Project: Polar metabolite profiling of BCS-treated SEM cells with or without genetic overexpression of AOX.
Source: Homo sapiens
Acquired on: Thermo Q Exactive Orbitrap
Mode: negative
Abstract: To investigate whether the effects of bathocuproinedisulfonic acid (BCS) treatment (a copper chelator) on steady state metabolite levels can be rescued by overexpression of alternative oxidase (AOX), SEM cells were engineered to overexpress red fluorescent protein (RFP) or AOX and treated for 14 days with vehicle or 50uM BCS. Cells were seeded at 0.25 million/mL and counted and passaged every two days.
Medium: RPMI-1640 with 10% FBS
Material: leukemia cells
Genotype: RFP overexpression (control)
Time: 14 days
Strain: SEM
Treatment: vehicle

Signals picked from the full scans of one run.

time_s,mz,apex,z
177,148.994,4.3e7,1
177,222.982,1.9e7,-
177,120.999,9.8e6,-
177,180.988,3.3e6,-
179,447.974,2.9e6,-
179,91.022,2.2e6,-
180,138.020,2.4e6,-
184,366.970,2.2e6,-
194,91.022,2.5e6,-
197,138.020,2.2e6,-
198,319.969,5.3e6,1
198,410.960,2.3e7,1
198,381.970,4.6e6,1
198,124.991,2.6e6,-
204,458.909,2.1e7,1
204,396.998,2.1e6,-
207,120.999,9.2e6,-
207,122.991,6.2e6,-
207,94.980,2.3e6,-
209,365.975,8.6e6,-
209,124.994,2.4e6,-
211,138.986,6.7e6,-
213,129.019,4.9e6,-
213,142.963,2.2e6,-
213,274.984,1.7e6,-
214,426.937,1.7e8,1
214,338.957,4.9e6,1
216,292.964,8.7e6,-
217,428.932,2.1e7,-
217,129.019,8.3e6,1
217,123.009,1.8e6,-
219,110.991,8.0e6,-
220,126.968,9.0e6,-
220,155.966,1.8e6,-
221,382.947,2.2e6,-
222,154.963,2.2e7,-
222,139.989,2.6e6,-
225,429.935,3.8e6,-
226,184.961,6.3e7,1
226,122.991,1.8e7,-
228,110.991,1.5e7,-
228,228.951,9.8e6,-
228,142.963,3.2e6,-
229,186.957,5.9e6,-
229,156.959,2.3e6,-
231,394.930,2.2e6,-
231,395.169,1.9e6,-
232,394.944,7.0e6,-
232,140.982,5.8e6,-
233,258.010,2.5e6,-
233,110.991,1.6e7,-
235,394.896,1.7e6,-
235,258.088,2.1e6,-
236,258.003,1.8e6,-
239,106.996,2.0e6,-
241,394.763,1.9e6,-
242,139.989,1.1e7,-
242,140.982,8.7e6,-
242,135.986,3.9e6,-
243,258.010,3.3e6,-
244,122.991,2.8e7,-
244,110.991,2.3e7,-
244,394.930,2.7e6,-
245,257.874,3.6e6,-
246,395.035,2.8e6,-
248,257.945,1.9e6,-
248,394.748,1.7e6,-
248,394.944,9.7e6,-
248,258.093,4.1e6,-
249,257.959,4.9e6,-
250,110.991,2.3e7,-
250,87.996,1.8e6,-
253,822.913,4.3e6,-
254,258.010,4.8e6,-
254,458.908,9.9e6,-
254,394.992,8.9e6,-
254,94.996,2.4e6,-
254,289.953,2.2e6,-
254,138.991,1.9e6,-
255,106.996,2.5e6,-
257,87.996,2.3e6,-
258,257.872,4.8e6,-
258,262.983,2.1e6,-
258,212.984,2.1e6,-
258,197.481,1.9e6,-
260,110.991,2.8e7,-
260,107.991,5.0e6,-
260,112.987,1.8e6,-
261,155.992,7.0e6,-
261,382.965,3.0e6,-
261,198.002,1.8e6,-
263,138.991,2.0e6,-
264,110.991,3.0e7,-
264,168.984,8.8e6,-
264,245.981,8.6e6,1
264,153.988,1.9e6,-
266,228.978,3.3e6,-
266,123.009,1.9e6,-
267,258.018,1.9e6,-
267,174.984,8.4e6,-
267,106.996,3.1e6,-
267,177.979,2.2e6,-
269,229.959,5.0e6,-
270,257.959,5.8e6,-
270,124.987,2.3e6,-
270,197.977,1.9e6,-
270,138.968,1.8e6,-
272,110.991,2.5e7,-
272,87.996,3.1e6,-
272,232.985,2.2e6,-
272,812.923,1.8e6,-
273,122.991,3.7e7,-
273,394.992,1.1e7,-
273,124.994,7.1e6,-
273,134.007,2.7e6,-
273,202.987,1.7e6,-
276,257.945,2.3e6,-
276,87.996,3.3e6,-
276,189.991,1.8e6,-
277,395.185,2.5e6,-
277,258.098,2.0e6,-
277,123.994,3.4e6,-
277,174.002,2.5e6,-
279,394.881,1.7e6,-
279,126.968,3.8e6,-
279,138.002,2.3e6,-
279,258.998,2.0e6,-
280,152.989,1.8e8,1
280,122.991,4.1e7,-
280,257.967,1.6e7,-
280,257.963,6.0e6,-
280,257.873,5.1e6,-
280,87.996,3.6e6,-
280,177.979,3.3e6,-
280,201.021,2.5e6,-
280,153.988,1.9e6,-
280,197.480,1.8e6,-
282,140.982,1.3e7,-
282,216.978,4.9e6,-
282,168.045,2.0e6,-
283,394.896,3.5e6,-
283,230.990,2.4e7,-
284,394.944,2.0e7,-
284,257.970,1.3e7,-
285,244.973,5.9e6,-
286,138.992,2.2e6,-
286,184.022,1.9e6,-
287,394.748,2.5e6,-
288,110.991,2.6e7,-
288,260.987,1.8e7,-
288,87.885,1.3e7,-
288,106.996,2.8e6,-
288,225.997,2.3e6,-
288,138.968,1.8e6,-
289,262.983,2.1e6,-
289,139.989,2.1e7,-
289,172.023,6.5e6,-
289,214.987,2.8e6,-
290,257.959,5.3e6,-
290,395.035,3.2e6,-
291,87.996,4.2e6,-
292,258.093,4.7e6,-
294,394.992,1.2e7,-
294,795.939,2.9e6,-
294,258.998,2.0e6,-
295,257.953,6.6e6,-
295,231.982,1.7e7,-
295,135.986,4.3e6,-
295,87.996,4.1e6,-
295,335.016,2.2e6,-
296,350.975,7.8e7,-
296,261.206,2.1e6,-
296,275.979,4.3e7,-
296,199.010,1.2e7,-
296,258.088,4.7e6,-
296,112.987,1.8e6,-
298,232.973,1.6e7,-
298,259.977,1.8e8,-
298,110.991,2.7e7,-
298,139.989,1.9e7,-
298,205.986,1.3e7,-
298,217.986,5.9e6,-
298,94.996,3.9e6,-
299,304.977,5.0e6,-
299,138.986,2.8e8,-
299,87.885,1.5e7,-
299,277.975,4.7e6,-
299,198.002,2.8e6,-
299,232.993,2.6e6,-
301,273.976,4.0e7,-
301,140.982,1.4e7,-
301,258.091,5.0e6,-
301,123.986,2.4e6,-
301,111.994,2.0e6,-
302,151.981,6.1e6,-
302,106.996,3.0e6,-
302,124.987,2.1e6,-
304,394.992,1.2e7,-
304,154.963,3.6e6,-
304,202.987,2.0e6,-
305,394.743,1.9e6,-
305,200.017,1.8e7,-
305,139.989,1.7e7,-
305,107.991,4.7e6,-
305,232.985,3.1e6,-
305,189.991,2.2e6,-
305,184.022,2.0e6,-
305,173.006,1.8e6,-
307,87.885,1.5e7,-
307,257.999,5.8e6,-
307,88.106,2.0e6,-
308,395.008,8.2e6,-
308,394.896,4.5e6,-
308,215.994,4.7e6,-
310,87.996,5.2e6,-
311,257.981,2.1e9,-
311,199.982,7.0e6,-
311,230.981,5.7e6,-
311,201.001,2.5e6,-
313,231.990,1.8e7,-
313,185.969,4.2e6,-
313,305.970,3.9e6,-
313,206.990,1.9e6,-
313,139.023,1.7e6,-
314,170.995,8.8e6,-
314,301.011,3.8e6,-
314,175.010,3.5e6,-
314,234.985,2.1e6,-
314,258.998,2.0e6,-
314,229.016,1.8e6,-
315,197.986,1.3e8,-
315,169.992,1.3e8,-
315,303.974,3.5e7,-
315,138.020,2.6e7,-
315,196.979,1.7e7,-
315,123.999,4.5e6,-
315,94.996,3.4e6,-
315,234.969,2.1e6,-
315,243.986,1.8e6,-
317,110.991,2.6e7,-
317,139.989,2.0e7,-
317,351.978,1.2e7,-
318,394.896,4.0e6,-
318,261.980,1.8e7,-
318,140.982,1.3e7,-
318,394.930,7.3e6,-
318,257.963,6.6e6,-
318,308.990,5.3e6,-
318,198.002,2.2e6,-
318,184.022,1.8e6,-
320,258.984,2.8e8,-
320,227.005,1.3e7,-
320,138.988,4.3e6,-
320,162.002,4.1e6,-
320,153.988,2.5e6,-
320,201.021,2.3e6,-
320,212.984,2.2e6,-
320,169.994,1.8e6,-
321,257.945,2.3e6,-
321,260.980,2.3e7,-
321,213.991,1.1e7,-
321,352.970,8.3e6,-
321,274.980,6.4e6,-
321,309.984,4.6e6,-
322,258.010,5.6e6,-
323,259.984,2.3e8,-
323,394.938,1.9e7,-
323,257.992,1.3e7,-
323,173.006,1.9e6,-
323,257.866,1.8e6,-
324,257.959,6.8e6,-
324,277.995,4.0e6,-
324,229.986,1.9e8,-
324,155.000,1.2e7,-
324,154.985,8.8e6,-
324,201.992,3.1e6,-
324,232.993,3.0e6,-
324,174.002,2.6e6,-
325,306.985,3.8e8,-
326,87.885,1.9e7,-
326,257.995,1.6e7,-
326,394.992,1.5e7,-
326,233.981,1.3e7,-
326,398.958,5.6e6,-
326,394.759,4.5e6,-
326,171.015,4.0e6,-
327,321.984,4.5e6,-
327,791.017,2.8e6,-
329,139.989,1.9e7,-
329,198.990,1.0e7,-
330,394.912,1.1e7,-
330,155.992,8.8e6,-
330,171.987,7.1e6,-
330,258.094,4.4e6,-
330,94.996,4.2e6,-
332,397.963,3.1e7,-
332,204.979,5.5e6,-
332,262.988,3.0e6,-
333,226.008,3.7e6,-
333,257.945,2.6e6,-
333,790.941,4.5e8,1
333,87.885,2.2e7,-
333,87.996,6.8e6,-
333,87.883,6.2e6,-
333,139.985,2.9e6,-
333,154.996,1.9e6,-
334,395.924,2.3e6,-
334,257.937,1.7e6,-
334,151.980,7.5e6,-
334,256.973,3.8e6,-
334,214.987,2.5e6,-
334,138.991,2.3e6,-
334,88.107,2.2e6,-
334,278.983,1.8e6,-
336,394.965,2.4e9,1
336,276.987,1.5e7,-
336,306.949,1.9e6,-
336,307.988,4.8e7,-
336,398.967,5.6e6,-
336,258.090,5.4e6,-
336,98.743,5.0e6,-
336,232.985,3.5e6,-
336,198.002,1.8e6,-
337,395.914,2.3e6,-
337,153.997,1.8e8,-
337,242.982,1.2e7,-
337,203.995,6.0e6,-
337,257.869,4.8e6,-
337,261.995,4.4e6,-
337,123.986,1.8e6,-
337,167.988,1.8e6,-
339,396.960,2.0e8,-
339,308.980,3.6e7,-
339,793.941,3.4e7,1
339,260.992,2.9e7,-
339,110.991,2.7e7,1
339,139.989,1.8e7,-
339,394.992,1.4e7,-
339,87.996,7.0e6,-
339,205.974,2.3e6,-
340,257.959,3.5e6,-
340,396.021,1.9e6,-
340,395.172,5.3e6,-
340,177.979,2.3e6,-
340,257.865,2.2e6,-
340,88.107,2.2e6,-
341,258.003,3.4e6,-
342,174.002,1.8e6,-
343,395.035,3.6e6,-
343,151.981,4.7e6,-
343,257.871,3.8e6,-
343,229.016,3.6e6,-
345,758.970,9.0e6,1
345,272.002,8.0e6,1
345,230.008,2.0e6,-
346,228.012,2.8e7,-
346,198.014,5.0e6,-
346,269.039,3.9e6,1
346,760.969,2.1e6,-
348,129.019,6.4e6,-
349,181.992,9.4e6,-
349,138.002,5.1e6,-
349,80.965,2.9e6,-
349,380.986,2.0e6,-
349,91.022,1.8e6,-
351,167.004,5.9e6,-
351,219.175,1.8e6,-
352,123.015,1.7e6,-
354,94.980,2.1e6,-
354,367.006,1.7e6,-
355,99.009,3.0e6,-
355,255.233,2.1e6,-
359,99.009,4.7e6,-
361,190.036,3.9e6,1
362,138.986,1.2e7,-
362,229.986,8.0e6,1
362,391.033,6.3e6,1
362,350.975,4.7e6,1
362,112.988,4.1e6,-
362,137.104,2.6e6,-
362,409.043,2.3e6,1
362,102.019,1.9e6,-
364,129.019,2.2e7,-
364,142.998,6.9e6,-
364,99.009,5.2e6,-
364,130.087,4.9e6,-
364,111.009,4.9e6,-
364,85.029,2.7e6,1
364,347.026,2.7e6,-
364,145.014,2.4e6,-
365,191.020,1.3e7,-
365,173.009,1.1e7,-
365,147.030,5.3e6,1
369,555.021,3.8e6,1
369,537.008,1.9e6,1
370,233.030,5.0e6,-
383,362.993,3.7e7,1
383,275.013,3.4e7,1
383,335.017,1.5e7,1
383,245.015,3.5e6,1
